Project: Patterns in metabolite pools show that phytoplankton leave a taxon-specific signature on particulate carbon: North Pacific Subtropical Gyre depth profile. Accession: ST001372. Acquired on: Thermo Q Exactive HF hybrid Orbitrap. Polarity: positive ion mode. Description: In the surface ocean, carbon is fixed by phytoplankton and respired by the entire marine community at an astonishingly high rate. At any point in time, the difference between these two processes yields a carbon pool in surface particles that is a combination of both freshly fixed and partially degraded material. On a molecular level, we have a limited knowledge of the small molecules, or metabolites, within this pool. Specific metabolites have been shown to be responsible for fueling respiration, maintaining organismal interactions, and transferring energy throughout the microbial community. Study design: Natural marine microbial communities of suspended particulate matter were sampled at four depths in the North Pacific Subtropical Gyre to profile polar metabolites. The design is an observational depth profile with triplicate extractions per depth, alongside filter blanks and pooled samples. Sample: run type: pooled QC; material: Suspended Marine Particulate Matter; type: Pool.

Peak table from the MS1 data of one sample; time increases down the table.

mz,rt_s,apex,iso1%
113.097,85,5.4e4,-
234.826,85,4.6e4,-
241.216,85,4.6e4,-
117.103,86,1.3e5,-
110.522,86,1.2e5,-
345.202,86,1.1e5,-
157.029,86,6.5e4,-
215.980,86,5.9e4,-
105.066,86,5.3e4,-
248.051,86,4.9e4,-
153.102,86,9.4e4,-
229.658,86,9.2e4,-
214.115,86,7.3e4,-
129.979,86,4.8e4,-
311.124,87,5.6e4,-
227.201,87,4.7e4,-
180.575,87,1.6e5,-
144.138,87,1.2e5,-
138.028,88,5.0e4,-
136.062,88,7.4e5,-
123.056,88,4.6e5,-
109.029,88,2.1e5,-
129.055,88,1.1e5,-
153.091,88,1.1e5,-
157.086,88,1.1e5,-
170.081,88,9.4e4,-
137.060,88,6.5e4,-
139.087,88,5.8e4,-
226.137,88,5.7e4,-
153.055,88,4.5e4,-
246.037,89,1.4e5,-
230.060,89,1.0e5,-
218.975,89,5.4e4,-
150.051,89,5.3e4,-
110.522,89,1.4e5,-
171.101,89,6.1e4,-
181.103,89,5.5e4,-
163.075,90,5.2e4,-
253.118,90,2.2e5,-
204.136,90,7.5e4,-
231.120,90,5.5e4,-
180.575,90,1.5e5,-
229.155,90,1.2e5,-
139.123,90,5.7e4,-
131.118,90,5.0e4,-
180.136,91,7.4e4,-
113.024,91,3.4e5,-
223.108,91,2.4e5,-
127.050,91,2.1e5,-
181.128,91,7.7e4,-
129.054,91,7.2e4,-
183.989,91,7.1e4,-
239.149,91,7.0e4,-
201.110,92,1.7e5,-
166.086,92,5.2e4,-
120.081,92,6.3e4,-
110.522,92,1.4e5,-
216.095,92,1.3e5,-
283.087,92,5.7e4,-
196.083,93,5.6e5,-
231.171,93,3.9e5,-
171.124,93,5.1e4,-
393.291,93,4.9e4,-
136.062,93,6.2e5,-
294.179,93,2.5e5,29
194.068,93,1.7e5,-
303.105,93,1.6e5,-
280.129,93,7.8e4,-
185.079,93,5.9e4,-
129.055,93,5.1e4,-
222.663,94,4.6e4,-
110.522,94,1.6e5,-
117.055,95,1.7e5,-
171.099,95,2.3e5,-
162.087,95,4.8e4,-
206.140,95,4.8e4,-
171.077,95,4.8e4,-
148.087,95,4.5e4,-
216.096,96,1.6e5,-
305.121,96,7.2e4,-
305.100,97,4.7e5,14
99.045,97,3.5e5,-
145.061,97,3.3e5,-
310.186,97,2.0e5,-
127.050,97,1.9e5,-
300.165,97,1.6e5,-
321.116,97,1.0e5,-
311.108,97,1.0e5,-
204.136,97,9.9e4,-
136.073,97,8.7e4,-
344.192,97,8.4e4,-
287.110,97,5.1e4,-
328.197,97,8.8e4,-
161.081,97,8.0e4,-
356.192,97,6.4e4,-
351.213,97,6.1e4,-
113.096,97,5.1e4,-
237.124,97,2.9e5,-
110.522,97,1.6e5,-
153.049,97,1.0e5,-
347.132,97,1.0e5,-
283.175,98,4.5e5,-
294.145,98,1.1e5,-
201.073,98,5.6e4,-
300.202,98,3.6e5,17
328.233,98,2.9e5,20
123.055,98,5.0e5,-
127.050,98,2.4e5,-
128.071,98,1.2e5,-
167.107,98,9.7e4,-
183.988,98,7.2e4,-
142.086,98,6.8e4,-
101.097,99,5.6e4,-
173.081,99,4.9e4,-
208.575,99,5.3e4,-
349.147,99,9.2e4,-
267.134,100,1.6e5,-
319.137,100,1.6e5,-
249.674,100,7.4e4,-
163.112,100,6.0e4,-
213.185,100,5.8e4,-
149.940,100,5.1e4,-
302.197,100,1.3e5,-
219.123,100,7.1e4,-
109.065,100,5.0e4,-
259.115,100,2.7e5,-
282.191,100,6.5e4,-
123.056,101,6.6e5,-
111.045,101,5.2e5,-
113.024,101,4.0e5,-
141.047,101,2.8e5,-
109.029,101,2.5e5,-
124.040,101,2.2e5,-
240.181,101,2.0e5,-
129.055,101,2.0e5,-
115.039,101,1.6e5,-
139.075,101,1.3e5,-
133.086,101,1.2e5,-
171.102,101,8.6e4,-
162.008,101,7.9e4,-
239.149,101,7.6e4,-
97.029,101,7.3e4,-
223.118,101,5.8e4,-
153.055,101,5.8e4,-
147.031,101,5.7e4,-
153.066,101,4.9e4,-
123.056,102,3.0e5,-
281.150,102,1.4e5,-
303.142,102,6.9e4,-
102.092,102,7.5e5,-
177.087,102,5.1e4,-
206.140,102,4.6e4,-
295.129,102,2.6e5,-
141.102,102,5.2e4,-
129.979,102,4.6e4,-
213.110,103,6.2e4,-
159.560,103,6.6e4,-
127.050,104,1.9e5,-
189.959,104,4.5e4,-
199.133,104,4.5e4,-
123.056,104,2.4e5,-
110.522,104,1.4e5,-
245.136,104,6.3e4,-
170.047,104,4.7e4,-
204.136,104,1.3e5,-
213.160,105,4.6e4,-
167.100,105,6.0e4,-
127.050,106,1.8e5,-
134.064,106,1.1e5,-
129.055,106,5.2e4,-
131.534,106,5.2e4,-
218.139,106,8.3e4,-
110.522,107,1.6e5,-
227.201,107,4.7e4,-
215.125,107,3.5e5,-
180.575,107,1.3e5,-
229.126,107,5.4e4,-
163.075,107,5.6e4,-
238.201,107,5.4e4,-
151.112,107,4.7e4,-
114.074,108,8.1e4,-
110.522,108,1.4e5,-
123.056,108,3.2e5,-
127.050,108,1.9e5,-
129.055,108,9.5e4,-
183.988,108,7.5e4,-
193.143,108,6.9e4,-
197.041,108,6.6e4,-
140.904,108,4.8e4,-
228.123,109,5.1e4,-
142.134,109,4.7e4,-
130.159,110,2.3e5,-
246.170,110,2.2e5,-
279.138,110,5.0e4,-
99.513,111,5.2e4,-
214.115,111,8.2e4,-
167.034,112,1.2e5,-
133.076,112,4.8e4,-
147.540,112,4.7e4,-
334.684,112,4.6e4,-
124.042,112,5.2e5,-
259.100,112,2.6e5,-
210.998,112,9.8e4,-
197.081,112,7.1e4,-
271.057,112,5.3e4,-
216.096,113,1.9e5,-
171.102,113,8.4e4,-
183.989,113,7.3e4,-
283.263,113,7.1e4,-
407.093,113,9.7e4,-
385.111,113,1.6e5,-
123.056,114,5.5e5,-
111.044,114,4.2e5,-
109.029,114,2.7e5,-
129.055,114,1.8e5,-
112.076,114,1.5e5,-
141.055,114,1.3e5,-
125.060,114,8.3e4,-
162.008,114,5.8e4,-
120.981,114,5.5e4,-
140.071,114,4.8e4,-
136.076,114,4.7e4,-
113.024,114,2.8e5,-
115.039,114,1.9e5,-
145.050,114,1.7e5,-
155.107,114,1.3e5,-
157.086,114,1.3e5,-
183.102,114,9.6e4,-
160.023,114,7.4e4,-
197.041,114,6.9e4,-
135.102,114,6.1e4,-
173.117,114,5.8e4,-
151.075,114,4.9e4,-
208.116,115,7.4e5,8
124.041,115,5.3e5,-
191.090,115,4.6e5,10
259.115,115,1.6e5,-
325.140,115,8.5e4,-
159.092,116,1.1e5,-
180.575,116,9.1e4,-
144.081,116,8.9e4,-
218.139,116,8.6e4,-
214.115,116,7.3e4,-
209.120,116,6.7e4,-
249.061,116,5.5e4,-
275.146,116,5.1e4,-
160.097,116,4.7e4,-
146.060,116,1.9e5,-
227.079,116,1.2e5,-
130.065,116,9.0e4,-
255.232,116,8.1e4,-
221.092,116,6.1e4,-
132.081,116,6.1e4,-
110.522,116,1.8e5,-
183.988,116,6.5e4,-
237.087,116,6.2e4,-
227.176,117,9.9e4,-
181.103,117,6.6e4,-
151.098,117,4.7e4,-
183.988,117,7.4e4,-
299.258,118,4.8e4,-
127.050,119,1.9e5,-
183.988,119,9.8e4,-
206.140,119,4.8e4,-
152.042,119,4.7e4,-
99.075,119,6.8e4,-
180.096,119,6.0e4,-
318.203,119,4.6e4,-
110.522,120,1.8e5,-
343.714,120,7.7e4,-
124.041,121,5.2e5,-
259.115,121,7.5e4,-
183.988,121,7.9e4,-
183.988,122,8.1e4,-
123.056,122,4.0e5,-
111.044,122,2.3e5,-
109.029,122,2.3e5,-
129.055,122,9.6e4,-
141.055,122,5.4e4,-
288.192,123,5.5e4,-
308.161,123,4.9e4,-
168.096,124,4.8e4,-
127.050,124,2.0e5,-
173.081,124,7.7e4,-
151.092,124,6.1e4,-
181.122,124,5.7e4,-
153.055,124,4.5e4,-
302.208,124,6.4e4,-
150.085,124,5.4e4,-
177.114,125,2.3e5,-
199.096,125,1.2e5,-
194.140,125,1.1e5,-
222.171,125,1.0e5,-
312.166,125,7.5e4,-
303.142,125,4.9e4,-
347.131,125,4.7e4,-
317.121,125,3.2e5,13
327.202,125,2.1e5,-
328.197,125,1.9e5,-
340.197,125,1.0e5,-
115.964,125,5.5e4,-
150.027,125,5.4e4,-
295.139,125,5.2e4,-
349.184,125,3.1e5,18
356.228,125,1.3e5,-
333.152,126,5.5e5,14
344.228,126,3.4e5,16
372.260,126,1.5e5,-
263.143,126,4.8e4,-
311.170,126,1.0e5,-
218.139,126,6.5e4,-
110.522,127,1.7e5,-
180.574,127,7.8e4,-
315.105,127,6.1e4,-
332.218,127,5.9e4,-
122.060,127,4.5e4,-
253.191,127,2.2e5,-
314.092,127,1.8e5,-
275.113,127,1.1e5,-
146.961,127,6.5e4,-
189.959,127,4.6e4,-
298.097,128,4.0e5,14
351.701,128,4.9e4,-
171.088,128,4.7e4,-
227.089,129,6.3e4,-
104.090,129,6.2e4,-
305.166,129,5.8e4,-
358.207,129,6.5e4,-
204.088,129,5.7e4,-
363.163,129,5.3e4,-
136.076,130,8.4e4,-
141.959,130,2.2e5,-
199.133,130,4.6e4,-
393.173,131,5.5e4,-
227.175,131,4.2e5,13
351.214,131,4.5e4,-
197.993,132,4.6e4,-
148.977,132,9.7e4,-
326.511,132,6.0e4,-
302.208,132,4.7e4,-
265.155,133,6.7e4,-
171.101,133,5.4e4,-
110.522,133,1.8e5,-
121.102,134,4.6e4,-
130.967,134,4.7e4,-
229.107,134,8.0e4,-
208.575,134,5.5e4,-
271.115,135,3.7e5,-
266.160,135,8.7e4,-
269.100,135,4.8e4,-
127.050,135,2.0e5,-
216.095,135,1.5e5,-
249.133,135,1.2e5,-
129.055,135,9.0e4,-
294.191,135,6.5e4,-
173.117,135,5.1e4,-
211.097,135,4.6e4,-
180.575,135,9.7e4,-
119.045,135,6.5e4,-
183.989,136,9.2e4,-
120.981,136,5.2e4,-
214.115,137,6.8e4,-
245.186,138,3.5e5,13
111.044,138,4.3e5,-
129.055,138,2.2e5,-
447.347,138,2.1e5,-
145.050,138,1.9e5,-
214.064,138,8.0e4,-
223.118,138,5.8e4,-
175.097,138,5.8e4,-
159.102,138,5.1e4,-
133.086,138,4.7e4,-
123.056,140,6.5e5,-
111.044,140,4.5e5,-
141.047,140,4.0e5,-
113.024,140,3.6e5,-
109.029,140,2.8e5,-
115.039,140,2.1e5,-
129.055,140,2.0e5,-
124.040,140,1.9e5,-
91.051,140,1.8e5,-
157.086,140,1.1e5,-
171.102,140,8.6e4,-
112.040,140,6.5e4,-
98.097,140,6.5e4,-
147.100,140,2.9e5,-
110.522,141,1.9e5,-
164.126,141,1.4e5,-
142.052,141,1.1e5,-
197.122,141,1.5e5,-
141.047,142,5.6e5,-
166.136,142,4.9e5,-
111.044,142,4.4e5,-
109.029,142,2.9e5,-
181.127,142,2.8e5,-
164.101,142,1.2e5,-
180.119,142,5.9e4,-
142.052,142,1.1e5,-
157.086,142,8.0e4,-
133.086,142,7.7e4,-
